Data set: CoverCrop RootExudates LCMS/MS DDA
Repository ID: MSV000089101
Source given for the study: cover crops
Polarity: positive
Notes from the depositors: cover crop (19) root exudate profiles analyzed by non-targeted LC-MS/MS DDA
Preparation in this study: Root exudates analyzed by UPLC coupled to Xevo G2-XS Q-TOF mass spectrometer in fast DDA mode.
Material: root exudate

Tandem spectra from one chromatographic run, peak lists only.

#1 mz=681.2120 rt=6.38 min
BIG PEAKS	361.073
MID-SIZE PEAKS	362.081 619.179 681.215
SMALL PEAKS	362.098 619.207 620.207

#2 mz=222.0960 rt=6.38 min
BIG PEAKS	207.104
MID-SIZE PEAKS	206.097 208.107
SMALL PEAKS	165.070 166.081 191.073 192.082

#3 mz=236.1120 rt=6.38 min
BIG PEAKS	221.120
MID-SIZE PEAKS	206.098 220.114 222.123
SMALL PEAKS	165.071

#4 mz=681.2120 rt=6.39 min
BIG PEAKS	361.075
MID-SIZE PEAKS	362.081 619.189 681.214
SMALL PEAKS	289.090 361.100 362.098 510.216 620.190 650.206

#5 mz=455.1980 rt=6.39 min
BIG PEAKS	211.096 267.118
MID-SIZE PEAKS	171.099 245.142 267.130 268.125
SMALL PEAKS	114.092 211.890 225.168

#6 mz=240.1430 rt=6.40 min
BIG PEAKS	171.111 196.112 210.126 224.148 225.151
MID-SIZE PEAKS	97.072 130.052 158.101 162.139 167.075 169.098 170.098 170.108 173.136 182.097 182.107 184.108 185.110 185.120 195.108 198.139 199.142 210.142 211.125 212.138 224.138 225.142 226.153
SMALL PEAKS	109.060 145.101 184.121 196.096 212.007 224.007 230.260 238.083

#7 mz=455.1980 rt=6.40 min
BIG PEAKS	211.095 267.120
MID-SIZE PEAKS	171.103 245.136 245.146 268.124
SMALL PEAKS	212.105 215.056 337.132

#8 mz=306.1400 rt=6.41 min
BIG PEAKS	148.039
MID-SIZE PEAKS	133.031 166.052 230.113 230.124
SMALL PEAKS	120.046 149.041 173.147 199.144 201.130 218.082 231.124 247.143 274.116 288.201

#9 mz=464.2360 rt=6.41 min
BIG PEAKS	114.091 160.080 257.100 257.112 335.216 335.235 344.129 448.199
MID-SIZE PEAKS	100.112 123.078 140.071 147.081 149.027 152.033 166.124 171.005 171.018 174.058 182.166 196.170 225.175 229.038 255.182 256.176 260.118 280.136 305.242 306.251 316.187 317.206 323.156 336.223 339.286 341.239 429.320 446.251

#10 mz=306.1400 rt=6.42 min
BIG PEAKS	148.040 230.117
MID-SIZE PEAKS	114.090 133.034 288.197
SMALL PEAKS	79.055 81.074 83.088 103.053 105.034 109.065 120.043 123.042 128.993 135.079 149.018 149.040 176.073 184.073 194.123 195.072 202.125 206.111 209.095 214.164 215.189 217.072 233.154 242.155 244.094 246.060 249.146 289.241

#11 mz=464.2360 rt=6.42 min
BIG PEAKS	335.221
MID-SIZE PEAKS	81.071 101.016 114.084 114.095 136.065 160.075 170.085 179.985 183.066 184.073 189.105 196.171 201.034 210.151 235.177 257.107 267.071 267.216 288.121 299.248 317.200 319.142 321.198 322.258 335.239 336.227 378.196 392.255 400.295 409.223 421.270 427.341 433.182 455.250 464.230

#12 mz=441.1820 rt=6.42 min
BIG PEAKS	82.071 112.112 114.086 125.044 160.077 241.220 294.099 308.124 393.187 395.254
MID-SIZE PEAKS	83.062 115.099 119.074 145.020 145.052 168.154 175.120 179.069 215.001 218.156 221.118 223.087 223.100 224.098 224.137 230.111 245.945 260.167 271.242 310.260 341.148 362.146 378.735 401.060 423.227 432.084

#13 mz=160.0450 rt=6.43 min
BIG PEAKS	117.057 129.057
MID-SIZE PEAKS	77.045 90.046 91.052 101.038 102.042 102.050 105.074 117.065 128.055 131.075 145.053 145.091
SMALL PEAKS	75.026 77.041 89.037 91.063 115.055 118.065 128.045 130.062 131.046

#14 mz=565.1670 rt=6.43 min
BIG PEAKS	521.205
MID-SIZE PEAKS	317.136 479.192 522.190 522.210 547.251
SMALL PEAKS	121.038 134.095 137.102 178.037 241.199 286.065 317.148 352.209 411.850 436.232 461.173 491.367 503.172

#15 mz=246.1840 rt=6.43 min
BIG PEAKS	124.090 135.108 146.091 146.100 148.111 162.131 174.131 175.145 202.165 203.164 216.173 217.183
MID-SIZE PEAKS	91.053 101.037 105.070 119.082 121.064 147.079 147.117 149.124 161.119 161.127 163.131 164.076 172.065 177.173 186.094 188.161 189.055 189.154 219.103 229.106 230.191 231.119 231.207 232.097

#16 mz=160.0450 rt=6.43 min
BIG PEAKS	90.044 102.045 117.055 117.062
MID-SIZE PEAKS	77.037 101.040 104.063 105.076 116.047 119.094 120.000 128.045 128.056 128.064 129.058 130.070 131.075 133.017 133.098 144.040 145.050 145.064 145.087
SMALL PEAKS	75.024 89.038 89.046 91.051 115.056 116.055 118.065 118.073 129.067 141.039 145.096 146.051 146.101

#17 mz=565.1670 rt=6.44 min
BIG PEAKS	521.200
MID-SIZE PEAKS	199.193 280.160 317.137 319.244 341.108 400.271 416.691 421.313 431.142 443.114 463.268 479.172 489.204 493.764 522.200
SMALL PEAKS	94.052 135.084 219.058 337.762 352.143 363.129 379.168 384.125 385.198 405.267 419.284 427.767 435.180 442.314 491.072 504.980 522.427

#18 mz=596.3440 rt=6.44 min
BIG PEAKS	121.064 133.087 165.091
MID-SIZE PEAKS	87.044 89.060 104.110 114.091 122.070 131.073 133.095 147.077 177.114 209.116 209.132 211.137 217.146 221.134 275.225 287.229 309.183 339.235 360.307 386.674 445.204 453.400 461.327 462.214 463.188 515.094 516.214 552.480 596.338

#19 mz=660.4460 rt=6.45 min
BIG PEAKS	117.059 160.072 171.041 208.074 227.090 253.109 285.220 294.102 296.132 398.704 415.154 583.101 589.771 640.317 643.355 644.248
MID-SIZE PEAKS	107.071 170.072 313.145 381.175 401.140 417.159 458.217 461.267 592.265 623.270 647.965 651.429

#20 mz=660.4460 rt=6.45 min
BIG PEAKS	128.049 160.075 180.142 207.076 227.176 235.056 241.206 289.184 362.115 388.037 394.177 432.135 432.315 434.155 440.133 453.142 453.255 453.816 506.208 517.291 524.172 532.301 534.767 546.209 569.017 596.751 644.237 654.483

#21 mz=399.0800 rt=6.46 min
BIG PEAKS	341.066
MID-SIZE PEAKS	149.025 189.053 193.050 297.040 342.070
SMALL PEAKS	193.061 194.053 297.051 298.050

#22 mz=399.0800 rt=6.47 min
BIG PEAKS	193.049 297.040 341.066
MID-SIZE PEAKS	149.023 189.051 189.063 342.071
SMALL PEAKS	114.092 233.076 235.088 263.080 298.042

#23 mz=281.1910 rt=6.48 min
BIG PEAKS	100.040 182.118
SMALL PEAKS	83.086 183.118

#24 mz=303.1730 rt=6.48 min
BIG PEAKS	109.104 117.066 125.006 130.061 147.124 158.059 159.094 159.106 175.008 177.090 177.131 190.169 197.037 200.072 215.182 218.098 220.113 222.143 234.187 243.109 257.116 267.198 272.089 273.110 286.258 288.095
MID-SIZE PEAKS	105.065 105.072 160.075 162.094 174.084 238.134 241.149 261.152 270.161 273.093

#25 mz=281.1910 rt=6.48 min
BIG PEAKS	100.040 182.118
SMALL PEAKS	83.082 83.087 183.126

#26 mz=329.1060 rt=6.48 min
BIG PEAKS	91.053 93.069 95.020 95.084 114.090 115.041 119.084 133.104 135.123 145.036 150.049 151.008 154.012 160.093 163.074 178.042 191.039 199.156 204.082 226.095 227.116 245.088 247.175 247.196 256.179 269.065 271.226 282.230 284.077 284.122 284.191 284.269 289.110 289.134 289.187 297.125

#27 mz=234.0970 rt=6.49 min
BIG PEAKS	128.060 129.068 156.082
MID-SIZE PEAKS	115.057 116.052 130.076 154.067 218.102 219.107
SMALL PEAKS	105.073 112.042 119.087 130.066 134.040 140.053 142.065 157.088 174.095 190.171

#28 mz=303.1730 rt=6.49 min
BIG PEAKS	97.031 99.065 105.037 113.016 119.088 124.023 150.064 159.067 161.087 164.058 167.063 174.988 187.210 193.107 201.102 216.028 221.055 221.190 223.153 244.098 244.113 246.155 258.130 263.165 271.093 272.089 275.062 286.106 286.246 286.263 288.095 289.098 303.174
MID-SIZE PEAKS	128.058 137.087 203.182

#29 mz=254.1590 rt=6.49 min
BIG PEAKS	210.128 224.143 225.148 239.167
MID-SIZE PEAKS	211.134 212.141 238.157
SMALL PEAKS	196.116 225.164 238.168 240.165

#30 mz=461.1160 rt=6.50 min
BIG PEAKS	265.107
MID-SIZE PEAKS	207.065 266.111
SMALL PEAKS	149.025

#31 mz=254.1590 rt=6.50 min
BIG PEAKS	210.129 224.143 225.149 239.166
MID-SIZE PEAKS	196.115 198.129 211.133 238.158
SMALL PEAKS	172.117 195.106 197.120 212.142 240.172

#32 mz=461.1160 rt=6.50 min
BIG PEAKS	265.106
MID-SIZE PEAKS	207.065 266.110
SMALL PEAKS	189.053

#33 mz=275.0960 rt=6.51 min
BIG PEAKS	91.057 107.048 135.079
MID-SIZE PEAKS	95.086 105.035 105.069 111.080 117.077 128.062 131.088 135.090 143.085 147.055 155.088 168.096 183.122 190.077 193.101 201.127 219.155 228.102 229.075 230.127 232.098 243.092 244.099 245.117
SMALL PEAKS	83.087 103.064 107.056 129.041 145.037 147.084 161.078 223.046 230.104

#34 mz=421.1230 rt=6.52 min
BIG PEAKS	149.021 149.028 189.056 207.063 257.130 339.208
MID-SIZE PEAKS	133.029 150.024 212.106 247.100 258.130 277.070 340.209 421.122
SMALL PEAKS	113.118 114.093 153.047 158.100 175.044 192.146 207.077 228.159 239.119 240.097 240.107 240.129 247.088 251.101 277.084 278.071 298.250 327.277 334.192 335.112 404.254 405.116

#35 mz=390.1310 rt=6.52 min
BIG PEAKS	358.133 359.140
MID-SIZE PEAKS	360.147

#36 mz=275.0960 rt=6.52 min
BIG PEAKS	135.080
MID-SIZE PEAKS	77.039 81.070 91.058 105.034 107.046 107.052 107.059 111.095 133.098 172.086 176.122 183.117 217.090 243.093
SMALL PEAKS	83.089 119.088 129.070 131.046 131.078 138.060 143.084 143.091 145.024 147.082 163.147 174.133 176.040 188.151 193.915 195.070 196.106 204.983 220.098 260.099 275.099

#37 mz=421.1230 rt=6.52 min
BIG PEAKS	149.026 257.127 339.208
MID-SIZE PEAKS	135.087 149.019 149.037 189.057 207.067 247.095 277.069 340.210
SMALL PEAKS	96.087 112.110 123.085 127.041 151.049 208.070 212.106 239.121 240.104 248.101 258.132 335.113 363.164

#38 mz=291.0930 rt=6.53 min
BIG PEAKS	105.034 173.060
MID-SIZE PEAKS	185.094
SMALL PEAKS	185.104

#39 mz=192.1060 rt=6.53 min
BIG PEAKS	91.055 119.050
MID-SIZE PEAKS	121.028 149.023 151.054
SMALL PEAKS	65.040 92.058 93.033 104.049 120.053 151.067 165.078

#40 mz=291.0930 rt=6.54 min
BIG PEAKS	105.034 173.060
MID-SIZE PEAKS	203.109 246.221
SMALL PEAKS	91.058 111.043 185.095 185.102 274.220
